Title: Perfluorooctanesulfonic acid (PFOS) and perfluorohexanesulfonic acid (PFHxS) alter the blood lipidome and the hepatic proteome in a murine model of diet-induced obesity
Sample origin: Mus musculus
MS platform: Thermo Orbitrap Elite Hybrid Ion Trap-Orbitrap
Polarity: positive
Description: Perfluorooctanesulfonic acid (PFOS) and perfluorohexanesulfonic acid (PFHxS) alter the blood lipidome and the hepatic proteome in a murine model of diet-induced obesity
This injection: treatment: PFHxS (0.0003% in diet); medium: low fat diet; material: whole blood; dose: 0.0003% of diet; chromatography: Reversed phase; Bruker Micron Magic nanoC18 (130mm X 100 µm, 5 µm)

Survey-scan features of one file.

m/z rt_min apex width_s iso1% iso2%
352.267 0.23 3.2e4 18 - -
384.235 0.38 1.2e5 17 - -
406.218 0.38 3.9e4 13 - -
404.977 0.38 3.6e4 26 - -
353.157 0.45 2.4e4 17 - -
369.188 0.45 2.3e4 17 - -
356.070 0.58 1.3e7 28 - -
357.067 0.58 7.2e6 32 - -
413.073 0.58 5.6e6 23 18 -
489.071 0.58 2.3e6 19 27 15
353.070 0.58 1.6e6 15 - -
457.099 0.58 3.9e5 15 - -
381.101 0.58 3.2e5 19 - -
399.057 0.58 3.1e5 15 - -
350.288 0.58 1.9e5 12 - -
519.139 0.65 1.2e7 21 35 20
415.037 0.65 1.1e7 24 26 16
541.120 0.65 8.7e6 19 37 22
565.070 0.65 6.0e5 28 40 -
376.259 0.70 5.5e7 20 22 2
536.165 0.70 3.1e7 19 45 24
503.107 0.70 3.0e7 28 43 24
398.241 0.70 2.9e7 20 20 2
855.205 0.70 1.4e7 24 74 53
815.213 0.70 4.3e6 38 65 50
393.286 0.70 2.0e6 16 19 -
691.137 0.70 1.1e6 34 64 -
800.182 0.70 7.6e5 67 64 35
773.493 0.70 7.4e5 11 - -
857.185 0.70 6.6e5 45 - -
507.100 0.70 5.8e5 28 - -
766.174 0.70 5.3e5 27 38 -
540.158 0.70 5.3e5 19 - -
521.256 0.70 4.5e5 45 - -
437.236 0.70 4.0e5 28 - -
525.288 0.70 3.7e5 31 - -
393.209 0.70 3.6e5 24 - -
869.221 0.70 3.4e5 24 62 61
545.114 0.70 3.1e5 21 - -
477.231 0.70 3.0e5 42 - -
785.183 0.70 2.7e5 11 - -
697.361 0.70 2.5e5 59 - -
677.176 0.70 1.6e5 15 - -
839.174 0.76 4.9e6 65 76 52
763.176 0.76 2.4e6 31 58 46
616.176 0.76 8.4e5 42 36 -
726.164 0.76 6.4e5 62 - -
609.309 0.76 3.8e5 45 - -
1063.229 0.76 3.2e5 61 - -
911.216 0.76 3.1e5 71 - -
481.262 0.76 3.1e5 28 - -
653.335 0.76 3.1e5 41 - -
784.574 0.76 3.0e5 94 - -
844.169 0.76 2.9e5 49 - -
402.981 0.76 2.5e5 72 - -
1026.236 0.76 1.9e5 45 - -
607.116 0.76 1.8e5 29 - -
621.113 0.76 1.7e5 24 - -
355.070 0.83 3.9e7 32 - -
429.089 0.83 2.8e7 28 27 18
373.098 0.83 2.9e6 24 - -
400.985 0.83 1.1e6 31 - -
427.089 0.83 8.9e5 24 - -
1135.248 0.83 5.8e5 90 - -
1091.276 0.83 5.6e5 74 91 88
727.161 0.83 4.8e5 52 - -
814.632 0.83 4.7e5 74 58 -
418.995 0.83 4.7e5 88 34 -
531.118 0.83 4.2e5 31 - -
639.088 0.83 3.7e5 31 51 -
359.064 0.83 3.0e5 35 - -
569.314 0.83 2.8e5 31 - -
395.120 0.83 2.3e5 34 - -
986.232 0.83 2.2e5 61 - -
547.095 0.83 2.0e5 17 - -
605.550 0.83 1.8e5 45 - -
770.605 0.83 1.8e5 38 - -
411.094 0.87 6.3e7 41 - -
760.585 0.87 1.4e7 78 45 10
758.221 0.87 1.2e7 38 68 43
413.091 0.87 1.1e7 41 - -
351.091 0.87 1.0e7 20 - -
741.195 0.87 3.5e6 52 66 43
786.600 0.87 3.4e6 78 51 -
758.569 0.87 2.9e6 71 50 -
577.126 0.87 2.5e6 87 43 29
352.090 0.87 1.4e6 20 - -
563.089 0.87 1.1e6 27 39 23
353.088 0.87 1.0e6 20 - -
734.569 0.87 8.9e5 74 46 -
746.569 0.87 8.2e5 74 - -
718.574 0.87 8.2e5 90 44 -
931.203 0.87 7.4e5 27 70 63
358.066 0.87 7.4e5 32 - -
360.027 0.87 5.5e5 94 - -
565.283 0.87 4.7e5 45 - -
693.135 0.87 4.4e5 34 45 58
617.118 0.87 4.2e5 45 45 -
753.613 0.87 4.2e5 81 59 -
691.173 0.87 3.6e5 81 49 -
433.082 0.87 3.4e5 28 - -
653.141 0.87 3.3e5 90 - -
746.606 0.87 3.1e5 87 - -
455.120 0.87 3.0e5 34 - -
669.156 0.87 2.9e5 87 62 -
638.108 0.87 2.7e5 45 - -
477.000 0.87 2.5e5 27 - -
908.257 0.87 1.9e5 52 - -
1118.282 0.87 1.8e5 52 - -
866.264 0.87 1.7e5 27 - -
469.139 0.87 1.4e5 20 - -
1037.270 0.92 3.0e7 67 101 96
1077.261 0.92 2.3e7 78 102 95
1111.287 0.92 5.1e6 67 108 104
929.224 0.92 4.7e6 77 89 64
1003.243 0.92 4.6e6 84 85 70
1151.280 0.92 4.5e6 78 107 102
782.568 0.92 4.1e6 87 45 11
783.166 0.92 3.7e6 20 65 43
487.092 0.92 3.6e6 24 26 18
963.251 0.92 3.5e6 71 83 78
1059.251 0.92 3.3e6 81 94 82
1186.307 0.92 3.0e6 67 92 66
1185.306 0.92 2.5e6 71 - -
788.616 0.92 2.4e6 90 54 14
1225.299 0.92 1.9e6 78 107 106
1021.238 0.92 1.3e6 71 101 -
725.164 0.92 1.1e6 62 - -
799.182 0.92 9.5e5 74 - -
447.099 0.92 8.5e5 67 29 -
806.569 0.92 8.3e5 62 50 -
933.221 0.92 8.0e5 81 - -
686.182 0.92 7.8e5 94 - -
778.211 0.92 7.4e5 16 - -
808.584 0.92 6.5e5 94 - -
843.170 0.92 6.1e5 65 - -
1190.302 0.92 6.0e5 67 53 -
1137.249 0.92 5.6e5 81 - -
915.172 0.92 5.2e5 45 78 64
893.228 0.92 5.2e5 71 - -
1064.251 0.92 4.2e5 77 - -
732.553 0.92 4.0e5 71 51 -
968.246 0.92 3.6e5 67 - -
947.218 0.92 3.4e5 71 86 -
858.185 0.92 3.4e5 62 79 -
1261.324 0.92 3.3e5 67 83 -
637.145 0.92 3.0e5 91 - -
812.617 0.92 2.8e5 81 - -
713.107 0.92 2.8e5 38 - -
577.105 0.92 2.6e5 41 - -
543.100 0.92 2.5e5 38 - -
1139.250 0.92 2.3e5 71 - -
756.552 0.92 2.3e5 94 - -
1096.254 0.92 1.8e5 37 - -
409.175 0.98 1.5e6 14 - -
1024.237 0.98 7.1e5 67 55 -
779.210 0.98 6.4e5 28 77 34
874.201 0.98 2.8e5 71 - -
728.161 0.98 2.2e5 34 - -
1009.217 0.98 2.2e5 70 - -
805.554 0.98 2.0e5 49 - -
787.125 0.98 2.0e5 49 - -
859.164 0.98 1.9e5 35 - -
637.108 1.10 5.1e5 52 - -
605.137 1.10 2.9e5 81 - -
639.105 1.10 1.8e5 38 - -
412.094 1.16 2.2e7 14 - -
414.089 1.16 1.4e6 14 - -
389.112 1.16 1.2e6 17 - -
651.145 1.16 8.8e5 87 - -
415.087 1.16 6.1e5 38 - -
747.573 1.16 3.8e5 74 - -
875.180 1.16 1.9e5 55 - -
781.555 1.16 1.9e5 52 - -
708.169 1.22 2.7e6 87 - -
772.585 1.22 2.5e5 67 - -
875.199 1.22 2.2e5 35 - -
797.182 1.22 2.1e5 32 - -
755.154 1.22 1.8e5 37 - -
1165.295 1.22 1.5e5 35 - -
801.161 1.22 1.3e5 28 - -
561.111 1.26 4.2e6 21 31 19
1189.304 1.26 1.1e6 71 - -
1023.237 1.26 1.1e6 67 - -
744.590 1.26 5.2e5 91 - -
1117.282 1.26 3.7e5 71 - -
985.234 1.26 2.7e5 61 - -
889.232 1.33 3.2e6 67 72 55
967.247 1.33 7.3e5 71 - -
711.127 1.39 4.4e5 74 63 42
1260.325 1.39 3.3e5 67 - -
654.142 1.39 1.4e5 28 - -
949.218 1.45 2.1e5 55 - -
982.277 1.51 3.6e5 81 - -
633.150 1.56 1.2e7 87 45 26
707.169 1.56 5.0e6 87 - -
781.187 1.56 4.2e6 91 60 44
709.166 1.56 1.9e6 87 41 17
932.223 1.56 1.7e6 81 - -
593.157 1.56 1.3e6 91 50 31
